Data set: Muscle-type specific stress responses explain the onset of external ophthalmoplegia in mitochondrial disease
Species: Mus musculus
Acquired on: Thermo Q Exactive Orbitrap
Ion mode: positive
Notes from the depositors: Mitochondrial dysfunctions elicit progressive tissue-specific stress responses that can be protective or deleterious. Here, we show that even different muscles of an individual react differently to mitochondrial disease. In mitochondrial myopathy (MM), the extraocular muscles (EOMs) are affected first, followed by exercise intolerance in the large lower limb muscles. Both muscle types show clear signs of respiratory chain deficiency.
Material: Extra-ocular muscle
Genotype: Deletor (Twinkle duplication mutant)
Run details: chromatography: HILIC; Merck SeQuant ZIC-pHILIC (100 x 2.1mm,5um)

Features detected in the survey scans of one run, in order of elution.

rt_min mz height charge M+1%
20.34 143.040 4.4e5 - -
20.34 83.060 4.0e5 - -
20.34 58.065 1.7e5 - -
20.36 136.022 5.2e5 - -
20.44 212.085 1.1e5 - -
20.46 61.040 7.2e5 - -
20.46 136.022 5.4e5 - -
20.46 139.123 3.7e5 - -
20.46 198.001 1.6e5 - -
20.46 74.094 1.1e5 - -
20.48 112.087 1.4e6 - -
20.48 59.061 1.1e6 - -
20.52 60.056 9.5e4 - -
20.64 118.091 9.8e4 - -
20.68 59.061 1.0e6 - -
20.70 114.066 1.8e6 - -
20.70 112.087 1.3e6 - -
20.70 136.022 5.9e5 - -
20.70 58.065 1.8e5 - -
20.70 137.081 1.6e5 - -
20.78 112.087 1.1e6 - -
20.78 83.060 3.5e5 - -
20.78 214.099 1.1e5 - -
20.80 284.197 4.7e5 - -
20.82 212.087 1.2e5 - -
20.88 140.997 1.1e5 - -
20.90 143.040 5.0e5 - -
20.90 212.106 1.1e5 - -
20.90 231.116 9.9e4 - -
20.92 195.088 1.7e5 - -
20.92 217.008 1.1e5 - -
20.98 58.065 1.7e5 - -
21.01 104.071 1.4e6 - -
21.01 112.087 1.0e6 - -
21.01 139.123 3.9e5 - -
21.01 74.098 2.9e5 - -
21.01 212.103 1.1e5 - -
21.03 59.061 1.0e6 - -
21.05 118.083 1.0e5 - -
21.11 141.051 1.9e5 1 18
21.11 212.986 1.7e5 - -
21.13 139.018 1.5e6 1 6
21.13 112.087 1.0e6 - -
21.13 97.991 8.3e5 - -
21.13 197.008 3.2e5 1 11
21.13 182.024 2.2e5 1 16
21.13 171.959 2.0e5 - -
21.13 125.038 2.0e5 - -
21.13 124.041 1.6e5 - -
21.13 155.982 1.5e5 - -
21.13 181.031 1.2e5 - -
21.13 196.080 1.0e5 - -
21.13 291.069 9.4e4 - -
21.17 132.077 3.0e5 - -
21.27 139.123 4.5e5 - -
21.29 69.045 3.1e5 - -
21.31 372.066 3.1e5 - -
21.31 251.000 2.7e5 - -
21.31 252.997 1.8e5 - -
21.31 98.984 1.5e5 - -
21.33 112.087 1.0e6 - -
21.33 331.002 7.3e5 1 11
21.33 374.063 2.7e5 1 16
21.33 346.032 1.6e5 - -
21.35 279.159 3.5e5 1 18
21.35 344.035 1.9e5 - -
21.35 177.055 1.7e5 - -
21.35 416.373 9.5e4 - -
21.37 391.284 3.7e5 1 27
21.37 436.342 1.7e5 1 34
21.37 223.097 1.3e5 - -
21.39 464.373 2.2e5 - -
21.39 516.426 1.4e5 1 30
21.41 419.315 4.5e5 1 29
21.41 239.128 1.2e5 - -
21.41 144.138 1.0e5 - -
21.43 149.023 5.5e5 1 10
21.43 228.232 2.7e5 1 16
21.43 115.123 2.3e5 - -
21.43 184.181 1.2e5 - -
21.43 174.992 1.2e5 - -
21.43 163.075 1.1e5 - -
21.45 113.107 2.8e5 - -
21.45 111.092 1.4e5 - -
21.45 544.457 1.2e5 - -
21.47 200.201 1.1e5 - -
21.49 680.480 1.2e5 1 46
21.49 327.078 1.1e5 - -
21.53 338.342 1.1e6 1 23
21.53 288.253 2.4e5 - -
21.53 226.123 1.8e5 - -
21.53 256.263 1.8e5 1 18
21.53 366.373 1.4e5 1 32
21.53 383.399 1.2e5 - -
21.53 214.126 1.1e5 - -
21.53 220.170 1.0e5 - -
21.63 122.096 1.0e5 - -
21.65 404.187 2.2e5 1 32
21.69 198.185 7.5e5 1 14
21.69 264.124 1.5e5 - -
21.71 83.060 2.0e6 - -
21.71 114.066 1.9e6 - -
21.71 158.096 6.1e5 1 11
21.71 222.103 3.1e5 1 13
21.71 100.112 1.2e5 - -
21.77 104.071 1.4e6 - -
21.87 233.111 2.4e5 1 15
21.87 213.102 1.3e5 1 24
21.91 203.184 1.1e5 - -
21.93 83.060 2.1e6 - -
21.93 114.066 1.8e6 - -
21.93 104.071 1.4e6 - -
21.93 82.053 6.8e5 - -
21.99 198.128 2.2e5 - -
22.15 300.992 2.1e5 1 16
22.15 288.150 1.1e5 - -
22.17 202.180 8.4e5 - -
22.19 114.066 2.2e6 - -
22.27 104.071 1.7e6 - -
22.41 104.071 1.3e6 - -
22.63 83.060 2.3e6 - -
22.63 104.071 1.4e6 - -
22.85 83.060 2.3e6 - -
22.85 104.071 1.2e6 - -
23.01 83.060 2.2e6 - -
23.09 83.060 2.3e6 - -
23.30 104.071 1.3e6 - -
23.34 83.060 2.1e6 - -
23.48 104.071 1.2e6 - -
